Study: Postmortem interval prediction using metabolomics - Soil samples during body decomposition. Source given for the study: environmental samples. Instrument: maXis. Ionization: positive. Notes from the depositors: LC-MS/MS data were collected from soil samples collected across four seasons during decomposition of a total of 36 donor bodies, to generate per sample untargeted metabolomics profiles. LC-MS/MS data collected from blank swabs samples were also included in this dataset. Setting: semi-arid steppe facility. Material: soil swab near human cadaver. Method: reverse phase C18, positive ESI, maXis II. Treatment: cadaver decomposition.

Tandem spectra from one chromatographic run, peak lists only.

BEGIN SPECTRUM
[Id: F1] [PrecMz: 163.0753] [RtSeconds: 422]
105.0362: I = 25
123.0564: I = 10
148.0889: I = 10
163.0778: I = 100
END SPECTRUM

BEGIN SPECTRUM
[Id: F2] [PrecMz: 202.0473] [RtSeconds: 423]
96.9424: I = 20
145.1067: I = 22
182.0341: I = 18
202.0461: I = 100
END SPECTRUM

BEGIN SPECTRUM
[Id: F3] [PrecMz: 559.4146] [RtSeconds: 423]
158.9952: I = 4
193.1133: I = 3
206.1562: I = 3
261.1481: I = 3
263.1047: I = 3
304.2296: I = 3
310.2082: I = 3
337.1002: I = 3
347.1837: I = 3
347.2397: I = 5
353.2915: I = 3
405.2422: I = 3
425.3344: I = 4
443.2875: I = 3
507.2974: I = 3
517.3325: I = 3
557.4055: I = 8
559.4114: I = 100
END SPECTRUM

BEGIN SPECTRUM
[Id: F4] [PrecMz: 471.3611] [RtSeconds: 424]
109.0661: I = 3
125.0705: I = 3
185.0029: I = 3
187.1543: I = 3
189.1550: I = 4
215.1384: I = 4
261.1169: I = 5
279.2300: I = 4
288.0568: I = 3
289.1496: I = 3
305.2395: I = 3
356.2170: I = 3
383.3173: I = 4
437.2912: I = 3
453.3223: I = 4
469.2638: I = 6
469.3483: I = 5
471.3652: I = 100
END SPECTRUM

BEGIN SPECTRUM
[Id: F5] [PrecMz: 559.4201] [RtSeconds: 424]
105.0259: I = 56
131.0793: I = 59
133.0972: I = 77
154.0952: I = 54
177.0898: I = 56
197.0138: I = 54
234.0813: I = 78
261.1135: I = 100
309.1556: I = 63
309.2125: I = 88
311.2275: I = 76
331.1787: I = 68
443.2684: I = 63
531.3488: I = 57
542.3962: I = 71
543.2034: I = 59
557.3354: I = 81
557.4258: I = 75
END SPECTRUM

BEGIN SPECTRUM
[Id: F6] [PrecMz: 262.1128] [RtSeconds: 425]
147.0564: I = 22
161.1329: I = 16
234.9776: I = 7
260.1277: I = 12
260.1646: I = 15
262.1104: I = 100
END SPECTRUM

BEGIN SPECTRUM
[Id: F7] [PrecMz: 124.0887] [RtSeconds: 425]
97.0960: I = 23
124.0903: I = 100
END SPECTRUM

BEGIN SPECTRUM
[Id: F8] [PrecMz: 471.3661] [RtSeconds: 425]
95.0896: I = 5
189.1175: I = 3
205.1633: I = 3
209.1954: I = 3
211.1352: I = 3
237.0886: I = 3
242.1608: I = 3
243.1309: I = 3
261.1057: I = 9
272.2082: I = 3
293.2307: I = 3
293.2800: I = 4
337.1146: I = 3
428.1313: I = 3
453.3242: I = 5
453.3616: I = 7
469.2766: I = 3
471.3637: I = 100
END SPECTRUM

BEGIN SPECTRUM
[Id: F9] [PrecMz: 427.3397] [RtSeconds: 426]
127.0798: I = 5
128.1223: I = 4
155.0897: I = 5
163.1178: I = 6
186.1568: I = 5
217.1575: I = 5
225.0748: I = 10
243.0907: I = 6
281.1374: I = 10
283.2640: I = 7
299.1528: I = 6
309.0614: I = 5
393.3418: I = 8
407.3341: I = 5
409.3569: I = 6
410.3122: I = 5
411.3693: I = 8
427.3344: I = 100
END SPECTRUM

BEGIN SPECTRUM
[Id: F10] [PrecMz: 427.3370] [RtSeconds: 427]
123.1150: I = 3
175.1051: I = 4
194.1611: I = 3
195.1103: I = 4
211.1329: I = 4
225.0684: I = 7
225.1322: I = 4
241.0895: I = 4
283.2580: I = 7
355.2067: I = 4
381.3438: I = 3
393.3425: I = 5
394.3410: I = 4
411.3133: I = 4
411.3696: I = 15
412.3644: I = 4
425.2408: I = 4
427.3391: I = 100
END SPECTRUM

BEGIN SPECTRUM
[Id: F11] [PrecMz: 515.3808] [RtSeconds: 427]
125.1256: I = 47
178.1581: I = 34
181.1583: I = 27
205.1282: I = 30
219.0056: I = 27
257.2738: I = 35
261.1077: I = 100
283.0123: I = 31
308.1313: I = 29
327.2018: I = 31
357.1605: I = 30
391.1569: I = 28
392.1615: I = 29
430.7556: I = 27
445.2324: I = 30
500.3641: I = 27
513.3105: I = 64
513.3668: I = 84
END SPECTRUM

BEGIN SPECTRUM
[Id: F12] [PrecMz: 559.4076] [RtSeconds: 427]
161.1198: I = 3
189.0918: I = 4
195.0822: I = 3
201.1354: I = 3
224.1490: I = 4
261.1044: I = 8
264.1074: I = 3
267.1757: I = 4
269.1479: I = 3
337.1072: I = 4
398.3663: I = 4
523.3652: I = 5
556.3583: I = 3
556.3902: I = 4
557.2373: I = 5
557.3011: I = 3
557.3748: I = 7
559.4102: I = 100
END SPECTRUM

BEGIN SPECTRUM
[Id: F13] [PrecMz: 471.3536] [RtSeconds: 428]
125.0652: I = 38
137.0982: I = 51
171.1009: I = 57
171.1393: I = 40
175.1543: I = 57
189.1106: I = 100
191.1716: I = 45
233.0575: I = 34
245.1954: I = 36
261.1125: I = 64
293.2963: I = 51
295.2332: I = 36
337.0995: I = 41
348.2825: I = 37
355.3046: I = 38
452.3464: I = 34
453.3535: I = 51
469.3039: I = 52
END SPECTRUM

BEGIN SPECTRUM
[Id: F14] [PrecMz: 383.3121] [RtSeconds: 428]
95.0854: I = 4
109.1049: I = 5
133.0971: I = 5
155.1438: I = 3
185.1499: I = 3
215.1672: I = 4
226.0420: I = 4
253.1685: I = 3
258.0152: I = 4
269.2239: I = 3
279.2139: I = 3
335.3156: I = 3
337.2576: I = 3
341.2293: I = 5
353.6853: I = 5
381.1133: I = 4
381.2782: I = 5
383.3142: I = 100
END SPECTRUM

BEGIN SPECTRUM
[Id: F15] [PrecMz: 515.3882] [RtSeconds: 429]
83.0676: I = 70
163.1220: I = 48
197.1354: I = 45
201.1462: I = 52
233.0880: I = 50
243.1258: I = 76
252.1916: I = 46
261.0623: I = 56
261.1109: I = 100
271.1370: I = 55
307.1446: I = 51
312.2346: I = 49
317.3106: I = 63
471.2161: I = 42
495.3974: I = 44
511.6202: I = 43
512.4267: I = 48
513.3082: I = 87
END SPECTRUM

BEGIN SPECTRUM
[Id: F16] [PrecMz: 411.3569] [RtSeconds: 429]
125.1368: I = 17
135.1088: I = 22
157.1034: I = 20
169.1105: I = 15
177.1186: I = 17
191.1819: I = 20
203.1287: I = 15
211.1395: I = 15
217.1225: I = 24
227.1797: I = 14
275.2737: I = 14
295.2075: I = 14
389.1520: I = 15
391.3077: I = 16
393.3544: I = 25
409.2143: I = 13
409.3224: I = 28
411.3560: I = 100
END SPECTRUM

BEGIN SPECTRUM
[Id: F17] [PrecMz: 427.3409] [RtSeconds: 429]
95.0896: I = 4
105.0575: I = 3
107.0914: I = 4
169.1220: I = 4
170.1051: I = 3
177.1688: I = 4
197.1098: I = 4
203.1463: I = 3
209.1159: I = 5
215.1726: I = 5
271.0715: I = 4
283.2668: I = 3
297.2170: I = 4
407.2642: I = 3
411.3607: I = 7
425.2843: I = 4
425.3315: I = 7
427.3370: I = 100
END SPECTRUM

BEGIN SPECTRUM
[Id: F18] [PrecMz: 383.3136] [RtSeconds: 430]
119.0885: I = 3
125.0888: I = 3
164.0752: I = 4
183.1004: I = 3
193.0257: I = 3
193.1272: I = 3
198.1236: I = 3
201.1672: I = 3
226.0297: I = 3
242.2184: I = 3
253.2030: I = 3
259.1505: I = 3
265.1795: I = 5
273.2703: I = 4
365.3071: I = 8
381.2217: I = 3
381.3104: I = 3
383.3080: I = 100
END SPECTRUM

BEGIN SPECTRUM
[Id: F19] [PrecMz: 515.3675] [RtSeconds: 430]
117.0901: I = 5
165.1651: I = 9
183.0860: I = 6
214.1556: I = 4
256.2381: I = 7
257.1683: I = 5
285.2029: I = 5
293.1113: I = 5
307.0999: I = 4
313.2695: I = 5
321.1943: I = 4
404.2812: I = 6
496.3917: I = 6
497.3738: I = 4
500.2021: I = 5
500.3173: I = 6
513.3603: I = 11
515.3658: I = 100
END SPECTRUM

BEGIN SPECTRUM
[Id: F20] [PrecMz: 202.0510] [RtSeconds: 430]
95.0833: I = 100
127.9297: I = 16
199.8682: I = 54
END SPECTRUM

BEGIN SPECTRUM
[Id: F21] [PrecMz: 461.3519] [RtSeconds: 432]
95.0850: I = 25
135.1210: I = 34
227.1861: I = 27
230.1604: I = 25
245.1490: I = 30
251.1176: I = 25
276.2760: I = 27
327.2502: I = 28
333.1777: I = 25
379.3231: I = 31
407.3391: I = 37
425.3414: I = 100
426.2964: I = 29
426.3726: I = 29
443.3591: I = 38
459.1675: I = 38
459.3123: I = 56
459.3607: I = 31
END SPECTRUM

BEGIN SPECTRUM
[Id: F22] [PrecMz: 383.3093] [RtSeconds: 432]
125.0805: I = 8
139.0886: I = 6
146.1111: I = 8
161.8741: I = 6
200.1497: I = 10
225.2124: I = 7
233.1817: I = 7
241.1618: I = 10
257.1828: I = 7
307.2154: I = 6
323.2172: I = 7
337.2670: I = 9
340.3110: I = 6
345.2680: I = 6
381.1303: I = 10
381.2561: I = 8
381.2993: I = 8
383.3100: I = 100
END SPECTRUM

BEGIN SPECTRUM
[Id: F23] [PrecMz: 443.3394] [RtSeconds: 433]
135.1208: I = 40
179.1846: I = 37
187.1199: I = 34
187.1524: I = 32
191.1788: I = 39
203.1747: I = 38
211.1413: I = 36
227.1711: I = 33
233.0708: I = 56
237.1446: I = 35
265.2535: I = 41
301.2092: I = 42
305.2104: I = 50
397.3486: I = 38
425.3489: I = 45
427.3609: I = 46
441.3186: I = 100
441.3921: I = 43
END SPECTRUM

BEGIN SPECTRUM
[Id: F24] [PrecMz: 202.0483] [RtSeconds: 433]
95.0831: I = 22
103.0717: I = 8
134.0430: I = 14
171.0938: I = 22
174.0527: I = 18
176.9674: I = 12
202.0508: I = 100
END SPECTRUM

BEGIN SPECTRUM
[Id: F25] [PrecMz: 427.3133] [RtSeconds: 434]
157.0978: I = 36
175.1527: I = 24
177.1243: I = 19
181.0902: I = 25
183.1319: I = 18
185.1367: I = 37
189.0896: I = 19
191.1074: I = 28
191.1828: I = 19
197.1480: I = 21
201.1249: I = 25
261.1140: I = 24
302.1715: I = 18
328.2304: I = 22
408.2890: I = 19
408.3114: I = 19
411.3611: I = 100
412.3699: I = 20
END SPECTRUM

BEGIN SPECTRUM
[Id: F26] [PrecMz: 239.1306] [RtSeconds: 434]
98.9858: I = 37
105.0301: I = 25
163.0739: I = 100
164.0801: I = 24
200.8115: I = 5
223.0767: I = 18
END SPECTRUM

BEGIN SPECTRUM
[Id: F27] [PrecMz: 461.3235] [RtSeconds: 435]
161.0985: I = 4
171.0677: I = 4
178.9571: I = 3
191.1463: I = 4
208.1104: I = 3
232.1487: I = 3
233.0720: I = 4
273.2638: I = 3
285.1526: I = 4
303.2221: I = 3
303.2992: I = 3
423.3589: I = 4
441.3770: I = 5
458.3188: I = 4
458.3873: I = 5
459.2904: I = 3
459.3346: I = 5
461.3214: I = 100
END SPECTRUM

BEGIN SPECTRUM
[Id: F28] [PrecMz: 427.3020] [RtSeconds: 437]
123.1163: I = 15
125.0600: I = 22
149.1227: I = 18
159.0291: I = 15
177.1237: I = 17
205.2074: I = 16
211.2419: I = 21
221.1868: I = 16
301.2139: I = 16
307.2657: I = 20
382.3197: I = 17
393.3317: I = 17
407.3408: I = 19
409.3042: I = 28
409.3336: I = 24
425.2259: I = 22
425.3114: I = 25
427.3082: I = 100
END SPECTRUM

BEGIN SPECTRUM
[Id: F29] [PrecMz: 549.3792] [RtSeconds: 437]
95.0851: I = 6
189.0886: I = 7
205.2040: I = 6
233.0815: I = 18
235.0899: I = 7
250.1021: I = 8
275.1178: I = 6
293.1874: I = 8
337.1007: I = 79
338.1107: I = 23
376.2545: I = 6
407.2529: I = 7
447.2200: I = 7
546.3928: I = 20
546.4842: I = 9
547.2501: I = 7
547.3625: I = 55
549.3807: I = 100
END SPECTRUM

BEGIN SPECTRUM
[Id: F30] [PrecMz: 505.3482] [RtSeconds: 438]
143.1061: I = 8
159.1230: I = 9
167.1159: I = 8
167.1349: I = 8
169.1175: I = 7
186.0915: I = 8
195.0571: I = 12
255.0072: I = 10
298.2552: I = 7
337.0886: I = 9
337.1169: I = 9
467.3120: I = 8
486.3982: I = 7
502.3663: I = 25
503.2683: I = 11
503.3076: I = 22
503.3691: I = 10
505.3496: I = 100
END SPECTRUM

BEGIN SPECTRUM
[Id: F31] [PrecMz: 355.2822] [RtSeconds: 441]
97.0472: I = 6
109.0704: I = 8
118.0749: I = 7
118.0850: I = 7
131.0819: I = 10
145.0640: I = 5
175.1501: I = 6
189.1703: I = 5
213.1953: I = 6
225.1603: I = 7
267.2804: I = 5
300.2242: I = 6
318.2181: I = 7
329.2588: I = 5
353.2356: I = 6
353.2825: I = 12
353.3103: I = 10
355.2873: I = 100
END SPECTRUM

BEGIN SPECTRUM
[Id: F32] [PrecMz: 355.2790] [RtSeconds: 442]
97.0507: I = 10
161.1324: I = 8
169.0832: I = 8
205.1708: I = 8
221.1923: I = 10
235.0443: I = 7
265.2400: I = 8
313.2892: I = 11
319.2941: I = 8
331.2341: I = 8
331.3076: I = 23
333.3022: I = 9
335.1913: I = 7
336.2856: I = 6
341.2799: I = 7
353.0937: I = 7
353.2690: I = 10
355.2816: I = 100
END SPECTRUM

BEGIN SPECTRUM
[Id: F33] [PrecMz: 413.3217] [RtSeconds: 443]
109.0834: I = 11
113.1381: I = 11
135.1175: I = 9
163.0752: I = 10
175.1119: I = 19
215.1733: I = 13
227.1663: I = 9
265.2580: I = 9
268.2029: I = 13
297.2237: I = 9
350.3122: I = 10
379.1935: I = 9
393.3484: I = 22
395.2386: I = 11
411.2546: I = 13
411.3175: I = 25
411.3717: I = 16
413.3250: I = 100
END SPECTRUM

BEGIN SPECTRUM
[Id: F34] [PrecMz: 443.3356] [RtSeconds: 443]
95.0938: I = 23
107.0679: I = 28
117.0733: I = 28
125.1233: I = 25
174.0874: I = 25
193.1984: I = 32
196.1143: I = 26
215.1698: I = 33
235.2270: I = 29
256.2048: I = 31
263.2007: I = 26
337.1060: I = 24
397.3373: I = 31
411.3527: I = 24
425.3415: I = 33
426.3427: I = 25
441.2904: I = 62
441.3260: I = 100
END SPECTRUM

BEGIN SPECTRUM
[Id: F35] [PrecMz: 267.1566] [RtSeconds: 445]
121.1088: I = 8
135.0936: I = 8
169.1248: I = 16
171.1301: I = 14
179.1853: I = 13
237.1732: I = 13
248.1219: I = 13
251.2312: I = 3
267.1570: I = 100
END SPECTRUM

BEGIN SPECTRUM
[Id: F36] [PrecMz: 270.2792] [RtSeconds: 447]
88.0784: I = 13
107.0906: I = 17
123.0767: I = 14
125.1007: I = 16
149.1217: I = 16
155.1107: I = 14
167.1403: I = 14
171.1338: I = 12
177.1661: I = 8
195.1833: I = 10
223.1716: I = 11
233.2267: I = 24
251.2387: I = 8
252.2350: I = 11
265.0622: I = 13
270.2779: I = 100
END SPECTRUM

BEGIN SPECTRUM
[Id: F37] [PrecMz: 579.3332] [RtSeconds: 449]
180.9922: I = 39
218.9908: I = 15
235.0008: I = 43
237.0449: I = 28
261.1106: I = 21
262.9955: I = 100
264.0058: I = 25
267.1634: I = 41
319.0444: I = 24
337.1080: I = 23
338.1009: I = 26
366.1387: I = 22
449.1929: I = 23
505.2611: I = 25
576.4072: I = 23
576.4447: I = 17
577.4106: I = 26
579.3401: I = 51
END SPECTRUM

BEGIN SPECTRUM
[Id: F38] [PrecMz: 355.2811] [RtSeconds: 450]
95.0838: I = 9
107.0738: I = 20
147.0770: I = 11
193.1624: I = 20
207.1779: I = 42
230.1351: I = 14
268.2368: I = 26
311.2408: I = 27
313.2298: I = 24
313.2691: I = 48
313.3028: I = 42
331.2954: I = 100
332.3213: I = 7
335.2630: I = 17
335.2979: I = 36
350.2969: I = 21
353.2626: I = 42
353.3047: I = 39
END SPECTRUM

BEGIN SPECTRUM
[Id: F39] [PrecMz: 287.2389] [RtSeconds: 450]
148.1726: I = 16
171.1152: I = 13
177.1386: I = 19
242.7811: I = 7
253.1530: I = 18
269.2260: I = 20
285.2156: I = 14
287.2351: I = 100
END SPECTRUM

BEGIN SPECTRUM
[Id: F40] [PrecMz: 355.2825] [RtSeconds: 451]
115.0635: I = 11
169.1203: I = 12
186.9215: I = 5
191.1498: I = 7
195.1562: I = 3
211.1398: I = 6
253.1101: I = 10
261.2309: I = 5
310.3088: I = 6
331.3043: I = 20
331.3475: I = 4
338.2251: I = 8
338.3568: I = 5
349.3239: I = 8
353.0831: I = 5
353.2712: I = 14
353.3180: I = 7
355.2858: I = 100
END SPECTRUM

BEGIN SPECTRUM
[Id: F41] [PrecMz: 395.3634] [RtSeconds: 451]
95.0869: I = 67
105.0706: I = 85
109.0993: I = 58
133.0996: I = 86
145.1005: I = 65
147.1209: I = 70
171.1203: I = 80
215.1698: I = 63
227.1721: I = 63
254.0132: I = 65
259.2422: I = 81
275.2529: I = 74
279.1971: I = 74
337.1139: I = 100
392.4047: I = 59
393.1551: I = 99
393.3116: I = 71
393.3456: I = 77
END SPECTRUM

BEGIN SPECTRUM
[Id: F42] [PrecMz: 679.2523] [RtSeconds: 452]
337.1069: I = 42
338.1080: I = 11
365.1358: I = 100
366.1389: I = 16
367.1462: I = 4
END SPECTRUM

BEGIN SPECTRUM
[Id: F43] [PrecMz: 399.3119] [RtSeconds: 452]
164.1533: I = 18
190.1366: I = 19
216.1216: I = 23
231.1974: I = 17
253.0992: I = 18
256.1964: I = 20
261.1221: I = 25
263.2030: I = 17
300.2889: I = 19
350.2958: I = 19
379.2468: I = 18
380.3180: I = 100
381.2443: I = 38
381.3315: I = 39
383.3411: I = 27
397.2863: I = 33
397.3812: I = 64
397.4253: I = 19
END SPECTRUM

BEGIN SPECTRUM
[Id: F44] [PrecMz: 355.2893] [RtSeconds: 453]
77.0086: I = 32
109.1041: I = 21
121.1030: I = 23
137.0930: I = 35
183.1392: I = 40
209.1903: I = 17
222.0535: I = 38
222.1789: I = 28
227.2003: I = 22
260.1830: I = 20
272.1788: I = 19
289.1635: I = 26
321.3210: I = 17
329.2853: I = 18
331.3000: I = 100
336.7928: I = 25
353.2635: I = 80
353.2899: I = 38
END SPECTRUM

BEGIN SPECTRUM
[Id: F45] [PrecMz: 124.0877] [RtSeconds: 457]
97.0651: I = 9
119.1527: I = 12
124.0872: I = 100
END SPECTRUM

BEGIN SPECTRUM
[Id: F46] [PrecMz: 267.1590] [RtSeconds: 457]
109.0624: I = 5
135.0730: I = 7
149.1345: I = 9
166.9095: I = 3
189.1055: I = 9
207.1197: I = 6
214.1153: I = 8
249.0947: I = 8
249.1499: I = 12
267.1559: I = 100
END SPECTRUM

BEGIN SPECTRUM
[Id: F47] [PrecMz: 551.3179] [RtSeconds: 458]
133.0842: I = 15
147.0027: I = 19
187.0249: I = 18
219.1372: I = 18
223.0579: I = 23
223.1347: I = 15
253.1561: I = 14
337.0912: I = 16
337.1967: I = 15
371.1010: I = 34
417.0321: I = 14
471.3011: I = 16
513.3581: I = 18
515.3038: I = 16
519.3655: I = 17
548.3928: I = 16
549.3729: I = 29
551.3132: I = 100
END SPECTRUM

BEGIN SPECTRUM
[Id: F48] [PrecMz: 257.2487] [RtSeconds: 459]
88.0785: I = 70
89.0622: I = 79
103.0785: I = 100
109.1005: I = 53
145.1242: I = 59
149.1162: I = 80
187.0616: I = 70
187.1703: I = 26
199.1458: I = 81
251.0481: I = 56
END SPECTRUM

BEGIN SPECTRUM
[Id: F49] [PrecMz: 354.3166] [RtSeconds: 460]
81.0507: I = 28
100.0599: I = 18
117.0722: I = 14
121.0685: I = 32
181.0967: I = 24
181.1952: I = 18
222.0572: I = 28
227.1763: I = 18
230.1516: I = 23
233.0674: I = 24
253.2874: I = 24
255.2087: I = 14
265.1484: I = 21
305.1493: I = 19
313.2762: I = 24
313.3001: I = 14
331.2965: I = 100
332.2798: I = 22
END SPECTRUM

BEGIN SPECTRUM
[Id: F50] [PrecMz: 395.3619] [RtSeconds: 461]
97.0982: I = 32
105.0759: I = 43
113.0957: I = 36
123.1228: I = 45
159.1224: I = 100
171.1112: I = 35
179.1830: I = 56
209.1120: I = 40
241.1936: I = 42
274.2541: I = 45
283.2479: I = 42
290.2955: I = 44
329.3502: I = 31
337.0784: I = 45
337.1063: I = 40
377.1458: I = 32
379.3254: I = 31
393.3018: I = 61
END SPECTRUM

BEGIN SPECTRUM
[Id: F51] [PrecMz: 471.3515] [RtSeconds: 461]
95.0881: I = 17
108.0890: I = 15
132.9058: I = 18
144.0947: I = 17
161.1175: I = 16
267.1831: I = 18
283.2631: I = 15
295.1608: I = 18
372.2567: I = 16
423.2834: I = 19
423.3273: I = 15
425.2251: I = 18
438.3308: I = 26
439.2098: I = 17
453.3375: I = 22
469.3128: I = 40
469.3590: I = 39
471.3560: I = 100
END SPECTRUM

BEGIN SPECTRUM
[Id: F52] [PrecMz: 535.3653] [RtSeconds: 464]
193.1336: I = 5
195.0722: I = 5
195.1016: I = 8
235.1020: I = 10
235.1369: I = 5
249.1536: I = 4
265.1447: I = 8
307.2675: I = 5
335.2131: I = 17
336.2227: I = 5
374.2578: I = 6
421.2672: I = 5
495.3453: I = 5
532.3369: I = 4
532.3991: I = 6
532.4305: I = 5
533.3774: I = 91
535.3624: I = 100
END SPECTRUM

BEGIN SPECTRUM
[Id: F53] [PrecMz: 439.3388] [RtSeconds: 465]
95.0851: I = 11
214.1380: I = 11
227.1926: I = 11
239.1828: I = 9
241.1925: I = 10
269.1852: I = 10
295.2473: I = 11
298.2723: I = 10
302.2468: I = 10
311.2304: I = 11
311.2579: I = 21
327.2568: I = 10
343.3391: I = 9
421.3649: I = 13
436.2923: I = 11
437.2623: I = 23
437.3303: I = 100
439.3338: I = 72
END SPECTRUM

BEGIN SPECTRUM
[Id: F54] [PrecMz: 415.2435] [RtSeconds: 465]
107.0794: I = 12
147.1117: I = 17
163.1108: I = 16
207.2070: I = 13
227.0998: I = 26
256.2169: I = 13
285.2507: I = 14
293.2158: I = 13
301.2069: I = 14
309.2847: I = 36
357.2503: I = 15
373.2725: I = 14
377.2705: I = 14
381.3283: I = 13
400.3288: I = 21
413.3194: I = 36
413.3709: I = 18
415.2375: I = 100
END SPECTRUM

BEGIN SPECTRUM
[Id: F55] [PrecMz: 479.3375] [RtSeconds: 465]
119.0823: I = 18
128.0959: I = 16
181.0738: I = 14
187.0923: I = 12
199.1451: I = 13
251.0887: I = 13
280.0856: I = 11
321.2794: I = 12
323.2566: I = 13
437.3068: I = 12
461.3249: I = 12
476.3505: I = 13
477.2324: I = 13
477.2881: I = 12
477.3262: I = 34
477.3819: I = 14
477.4124: I = 16
479.3402: I = 100
END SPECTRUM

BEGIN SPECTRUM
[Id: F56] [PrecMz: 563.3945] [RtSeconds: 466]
143.1411: I = 13
165.0886: I = 24
207.0966: I = 15
207.1322: I = 100
233.1138: I = 14
245.1358: I = 18
251.1232: I = 84
265.2525: I = 33
266.1371: I = 17
267.1560: I = 35
283.2607: I = 34
298.1153: I = 25
298.1455: I = 28
299.1483: I = 20
409.2438: I = 14
560.4026: I = 19
561.3575: I = 15
561.3956: I = 29
END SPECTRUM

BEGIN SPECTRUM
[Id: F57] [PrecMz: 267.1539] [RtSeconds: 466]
97.0333: I = 84
122.0584: I = 55
123.1139: I = 41
149.1182: I = 42
150.1378: I = 49
163.1490: I = 66
227.2417: I = 37
231.1505: I = 49
247.2302: I = 33
249.1515: I = 100
251.2453: I = 57
252.2738: I = 25
265.2512: I = 43
END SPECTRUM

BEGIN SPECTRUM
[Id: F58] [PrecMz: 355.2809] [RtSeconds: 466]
95.0847: I = 73
99.1206: I = 46
148.1171: I = 31
155.0613: I = 36
187.0840: I = 76
191.1042: I = 38
207.1534: I = 39
213.1499: I = 61
295.2493: I = 35
313.3096: I = 46
319.2761: I = 40
319.2967: I = 46
331.2697: I = 64
331.3033: I = 100
332.3153: I = 70
335.3370: I = 32
349.2686: I = 42
353.0837: I = 57
END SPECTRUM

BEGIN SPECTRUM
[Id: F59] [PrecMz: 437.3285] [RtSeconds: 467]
127.0649: I = 11
149.0170: I = 10
151.0553: I = 10
173.1274: I = 13
181.0466: I = 12
195.1530: I = 12
274.8787: I = 11
285.1757: I = 10
297.2541: I = 12
307.2300: I = 12
311.2798: I = 15
339.3195: I = 10
400.3210: I = 12
412.3557: I = 12
421.3216: I = 11
421.3752: I = 10
435.2469: I = 12
437.3232: I = 100
END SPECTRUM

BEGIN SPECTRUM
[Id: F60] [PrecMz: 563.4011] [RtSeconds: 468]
163.1480: I = 16
207.0977: I = 17
207.1352: I = 100
208.1295: I = 14
248.2365: I = 15
249.1477: I = 20
251.1273: I = 41
265.2471: I = 29
267.1641: I = 28
284.2688: I = 15
298.1402: I = 44
351.2805: I = 13
409.2457: I = 12
462.2023: I = 12
544.4424: I = 12
547.5128: I = 12
561.3504: I = 21
561.4159: I = 25
END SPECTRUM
